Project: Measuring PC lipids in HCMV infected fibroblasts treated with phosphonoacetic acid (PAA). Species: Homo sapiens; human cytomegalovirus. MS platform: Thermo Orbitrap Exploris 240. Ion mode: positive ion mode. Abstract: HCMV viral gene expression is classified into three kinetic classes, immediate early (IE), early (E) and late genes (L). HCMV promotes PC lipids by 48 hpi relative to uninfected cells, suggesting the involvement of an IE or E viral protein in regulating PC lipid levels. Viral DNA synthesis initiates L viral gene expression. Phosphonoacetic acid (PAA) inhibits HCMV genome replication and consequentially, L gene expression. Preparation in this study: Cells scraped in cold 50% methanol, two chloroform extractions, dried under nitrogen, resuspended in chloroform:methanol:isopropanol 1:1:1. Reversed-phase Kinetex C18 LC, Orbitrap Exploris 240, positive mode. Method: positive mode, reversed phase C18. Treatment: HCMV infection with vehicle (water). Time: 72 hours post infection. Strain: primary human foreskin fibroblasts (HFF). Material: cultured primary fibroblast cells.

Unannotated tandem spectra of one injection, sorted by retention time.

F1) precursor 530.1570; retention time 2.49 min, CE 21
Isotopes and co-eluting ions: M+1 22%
73.8917 74
154.8582 83
255.8519 69
301.0204 83
334.6594 92
451.8198 71
458.4362 75
498.9337 100
508.3593 81

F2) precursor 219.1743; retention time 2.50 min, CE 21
78.9142 4
219.1744 100

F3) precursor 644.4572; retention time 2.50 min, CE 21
87.0440 40
203.0859 100
233.2278 19
258.8658 19
338.0206 21
644.4579 92

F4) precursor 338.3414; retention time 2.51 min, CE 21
77.0660 9
78.0933 10
101.9416 10
141.1078 9
338.3420 100

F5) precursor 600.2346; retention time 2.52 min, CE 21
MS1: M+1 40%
106.0100 79
116.9328 86
143.9940 83
306.3624 100
346.2085 86

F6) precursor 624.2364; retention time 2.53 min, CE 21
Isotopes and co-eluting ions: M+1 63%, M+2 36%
143.8152 27
187.0776 27
221.0855 29
225.0428 30
239.0955 46
264.0333 24
295.1025 41
408.6968 28
538.0213 26
558.6917 26
624.2351 100

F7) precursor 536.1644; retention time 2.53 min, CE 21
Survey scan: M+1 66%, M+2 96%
64.0516 18
66.0915 16
80.9478 26
203.0851 100
203.7618 15
281.0507 22
299.0613 31
308.7821 17
309.9924 19
355.2888 20
404.0347 17
448.2542 20
504.5580 18
536.1646 31

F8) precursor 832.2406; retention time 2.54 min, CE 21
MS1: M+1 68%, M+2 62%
134.9397 6
149.0457 8
167.8982 6
183.9491 6
221.0852 13
225.0424 7
281.0521 10
299.0622 20
355.0701 75
415.0346 9
429.0896 12
563.4460 7
603.6376 7
787.2601 8
832.2401 100

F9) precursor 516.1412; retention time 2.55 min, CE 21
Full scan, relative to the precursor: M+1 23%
125.0772 89
176.9979 90
273.1119 100
273.2578 88
361.1389 90
364.9719 93

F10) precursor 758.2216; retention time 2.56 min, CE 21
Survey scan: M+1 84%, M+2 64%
149.0447 9
167.0556 4
201.0872 3
221.0846 9
225.0425 5
239.0949 6
260.8309 4
281.0505 17
299.0619 30
341.0186 8
355.0707 16
359.0292 13
415.0344 13
429.0881 16
459.0522 4
503.1082 12
758.2209 100

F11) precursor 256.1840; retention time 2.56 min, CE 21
80.9478 6
102.0913 4
194.0093 13
203.0855 9
256.1841 100

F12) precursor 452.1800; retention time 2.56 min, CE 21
60.0808 67
106.1309 58
261.0357 60
261.8014 67
293.9355 53
326.3128 65
346.9725 100
419.7892 66

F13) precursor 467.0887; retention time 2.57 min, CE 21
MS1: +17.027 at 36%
92.9564 8
208.9282 11
318.7932 13
346.9747 15
378.9998 23
393.0160 100
408.7877 31
411.0269 18
426.7973 15
444.1467 10

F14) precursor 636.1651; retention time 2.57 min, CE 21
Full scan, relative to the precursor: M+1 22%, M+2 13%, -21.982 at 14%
67.2064 72
77.7501 83
80.9479 100
139.2841 84
166.5835 92
362.1904 84
441.6232 80
456.7557 77

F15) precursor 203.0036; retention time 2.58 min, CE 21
59.0857 6
66.8911 6
158.8705 7
161.0955 21
172.9930 7
176.8334 7
184.1691 9
184.9931 17
188.9873 18
203.0037 100

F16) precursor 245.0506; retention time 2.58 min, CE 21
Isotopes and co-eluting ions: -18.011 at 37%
93.9023 6
151.0294 5
183.0148 7
201.0246 22
203.0033 7
203.0850 44
213.0247 16
221.8371 6
231.0352 100
245.0508 41

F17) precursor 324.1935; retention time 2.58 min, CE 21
57.8950 79
81.8714 79
96.9219 100

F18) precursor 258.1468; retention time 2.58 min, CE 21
71.9120 64
80.9479 93
121.9663 64
196.0163 74
225.2829 70
245.0510 100

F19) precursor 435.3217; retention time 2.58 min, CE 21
67.0687 77
158.1333 76
177.0697 100
376.3455 93
379.8012 89

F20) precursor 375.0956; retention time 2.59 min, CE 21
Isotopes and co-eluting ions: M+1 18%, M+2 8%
104.0074 3
114.9578 3
202.0670 3
216.0077 2
262.9714 3
276.9860 40
291.0017 100
294.9966 5
309.0125 11
322.6887 2
323.0262 3
335.1338 2
375.0956 57

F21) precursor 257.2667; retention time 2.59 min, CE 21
56.0196 2
80.9479 9
82.9449 3
182.0524 2
203.0851 14
257.2670 100

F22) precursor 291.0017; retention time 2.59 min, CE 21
54.0635 10
80.0105 10
80.9477 21
82.0341 11
88.9480 10
157.0305 11
203.0858 76
221.1539 27
230.8176 11
246.9758 19
250.7489 11
260.9909 13
276.9859 62
291.0022 100

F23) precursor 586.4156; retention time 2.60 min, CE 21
66.0162 16
87.0440 32
99.0722 20
203.0856 100
206.9651 16
228.9751 17
258.8466 16
276.2563 17
478.8986 19
586.4132 29

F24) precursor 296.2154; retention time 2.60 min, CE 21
54.0566 6
125.1073 24
136.1760 6
207.1854 52
296.2158 100

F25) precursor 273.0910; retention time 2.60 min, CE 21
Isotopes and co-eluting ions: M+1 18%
203.0849 2
273.0909 100

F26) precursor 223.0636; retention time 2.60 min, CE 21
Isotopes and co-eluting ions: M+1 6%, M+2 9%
51.0607 2
65.0221 2
149.0235 2
164.9205 3
207.0320 12
223.0637 100

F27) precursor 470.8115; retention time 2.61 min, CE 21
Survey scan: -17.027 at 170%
59.0579 76
80.9479 100
158.1548 76
420.2362 81

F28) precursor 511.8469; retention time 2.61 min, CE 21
84.9149 14
186.8496 16
203.0852 100
374.2879 15

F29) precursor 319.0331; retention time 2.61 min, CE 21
53.0194 13
63.8871 13
70.0218 12
109.1446 13
146.1296 12
203.0854 69
257.0700 12
275.0066 48
287.9184 13
305.0174 86
319.0330 100

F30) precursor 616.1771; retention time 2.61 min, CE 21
81.8972 4
117.0911 20
133.0696 5
157.8186 4
175.1335 8
233.1745 5
557.1632 7
599.4362 12
616.1757 100

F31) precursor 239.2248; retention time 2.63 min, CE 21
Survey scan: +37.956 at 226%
54.9509 9
60.0777 9
102.1276 100
145.9815 8
151.1101 9

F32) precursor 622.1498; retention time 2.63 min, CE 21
136.8690 63
139.8286 64
175.9697 70
270.1043 67
280.0417 54
308.6625 64
346.8362 55
399.7009 58
499.0243 100
551.6929 66
578.4509 51
596.1800 61

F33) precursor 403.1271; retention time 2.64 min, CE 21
203.0852 49
262.9714 17
276.9864 100
294.9970 21
302.2987 10
403.1264 60

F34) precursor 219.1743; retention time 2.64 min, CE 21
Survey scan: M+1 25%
120.9537 5
219.1742 100

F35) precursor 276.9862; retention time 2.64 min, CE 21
93.9213 22
163.1455 19
168.1234 18
177.1020 21
221.1165 33
234.1861 19
235.1695 69
262.9705 19
276.9855 100

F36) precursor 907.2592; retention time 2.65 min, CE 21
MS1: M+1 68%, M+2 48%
220.8134 18
243.1902 16
260.7774 18
355.0693 31
425.4069 19
535.5447 18
560.0680 21
871.7955 20
907.2533 100

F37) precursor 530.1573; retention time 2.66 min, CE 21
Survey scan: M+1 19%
63.0823 15
101.0786 16
124.8557 13
195.1938 15
195.9345 16
203.0856 100
206.0492 16
232.8468 16
279.9265 16

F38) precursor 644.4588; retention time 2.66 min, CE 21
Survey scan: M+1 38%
87.0441 100
90.9184 34
120.8492 32
363.3434 36
468.9183 31
620.8970 38
644.4566 98

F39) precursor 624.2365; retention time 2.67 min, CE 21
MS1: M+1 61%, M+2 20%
70.9169 37
77.0535 33
92.9364 35
182.8921 48
221.0844 56
280.2099 34
291.2401 33
295.1037 71
301.0754 32
396.4209 38
453.4973 38
492.5652 35
624.2354 100

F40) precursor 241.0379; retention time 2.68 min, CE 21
102.1276 100
193.2325 21
202.0657 40
211.7862 22
241.0373 24

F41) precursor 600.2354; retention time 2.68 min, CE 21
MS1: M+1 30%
112.9166 19
135.1105 21
203.0853 100
254.7382 18
524.0056 20
549.8545 18

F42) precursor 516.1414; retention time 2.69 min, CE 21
65.0648 92
106.8987 86
110.0981 76
203.0685 84
376.2081 100
393.3498 92

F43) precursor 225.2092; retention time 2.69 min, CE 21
100.1121 52
102.1277 100

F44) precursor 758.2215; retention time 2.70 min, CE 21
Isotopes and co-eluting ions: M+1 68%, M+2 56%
112.0953 3
148.8466 3
149.0444 7
167.0558 5
179.0868 3
218.2018 3
221.0837 7
221.9769 3
239.0946 7
281.0508 6
299.0616 37
341.0175 5
355.0697 17
359.0285 17
411.4250 3
415.0365 14
422.9169 3
429.0878 23
503.1074 10
758.2209 100

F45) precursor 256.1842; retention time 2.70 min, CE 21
80.9479 5
88.0756 3
194.0096 12
256.1842 100

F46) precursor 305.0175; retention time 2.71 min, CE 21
68.9273 26
91.0542 88
95.9829 31
179.2225 28
200.8907 27
212.2369 85
291.0020 81
305.0174 100

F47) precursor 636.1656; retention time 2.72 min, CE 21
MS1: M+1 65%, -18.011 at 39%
77.1006 81
80.9479 100
109.1379 89
157.9042 79
532.6501 92

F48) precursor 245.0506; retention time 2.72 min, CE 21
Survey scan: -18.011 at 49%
99.9311 6
162.1828 6
201.0243 18
203.0857 28
213.0244 17
217.0203 8
231.0351 100
245.0508 42

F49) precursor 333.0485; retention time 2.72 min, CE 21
61.0269 9
69.9188 8
145.1848 9
245.7971 8
275.0072 15
291.0005 17
305.0162 15
333.0489 100

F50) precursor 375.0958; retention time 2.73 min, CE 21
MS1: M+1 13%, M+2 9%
226.0618 4
229.0300 3
272.9895 4
276.9863 34
291.0016 100
309.0130 10
324.7899 3
347.8817 4
375.0954 50

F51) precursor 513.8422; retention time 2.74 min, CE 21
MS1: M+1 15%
80.9478 30
84.9544 20
134.8788 20
199.8395 22
203.0857 100
339.2794 18

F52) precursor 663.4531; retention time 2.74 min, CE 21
72.9845 15
119.8322 12
133.0957 14
167.9023 13
202.0778 100
203.0853 22
216.1834 14
231.0909 13
249.0052 12
251.7358 14
277.7393 14
289.9180 15
628.6260 17
663.4520 18

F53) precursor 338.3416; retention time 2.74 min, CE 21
58.0455 9
202.0780 71
203.0819 11
338.3417 100

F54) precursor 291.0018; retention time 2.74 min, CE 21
80.9480 29
83.9058 15
101.9772 14
109.9022 13
139.0379 14
203.0857 16
221.1538 31
249.1854 18
249.3028 13
276.9862 61
291.0017 100

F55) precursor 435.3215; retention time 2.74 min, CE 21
174.9131 51
291.7122 44
318.9426 100
332.9572 56

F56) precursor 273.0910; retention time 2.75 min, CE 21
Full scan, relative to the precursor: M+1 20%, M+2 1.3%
273.0909 100
273.1855 1

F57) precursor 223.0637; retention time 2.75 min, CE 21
51.9056 2
83.8966 2
91.0368 2
126.9329 2
149.0235 3
158.1080 2
202.0776 12
203.0856 3
207.0327 7
209.0110 3
223.0637 100

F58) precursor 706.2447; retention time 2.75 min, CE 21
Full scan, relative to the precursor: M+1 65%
83.9248 76
117.1339 81
271.0050 100
414.2643 79
430.6543 83
430.9025 91
563.6517 79
588.8999 80
626.5443 79
647.7505 85
692.1682 93

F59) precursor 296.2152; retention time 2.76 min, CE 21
125.1074 26
132.8218 6
207.1852 33
255.8002 7
281.0516 8
289.6924 6
296.2148 100

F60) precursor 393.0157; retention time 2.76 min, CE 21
71.0855 16
149.0235 51
150.0267 40
202.0783 100
203.0828 21
283.8328 12
290.0393 12
296.1715 12
318.9440 18
338.0593 12
350.1592 13
356.9598 12
393.0159 60

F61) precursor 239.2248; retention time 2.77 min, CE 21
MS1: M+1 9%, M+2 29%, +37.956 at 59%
63.0524 7
102.1277 100
146.8887 6
149.9984 6
202.0779 47
239.2239 8

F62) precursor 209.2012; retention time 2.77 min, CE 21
68.9833 2
87.0260 3
95.0856 5
125.0961 4
131.0484 4
135.1163 4
149.0231 3
153.1271 8
191.1793 4
209.2012 100

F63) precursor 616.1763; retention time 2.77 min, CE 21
118.9356 3
175.1326 4
202.0776 26
228.2654 4
391.3923 4
616.1758 100
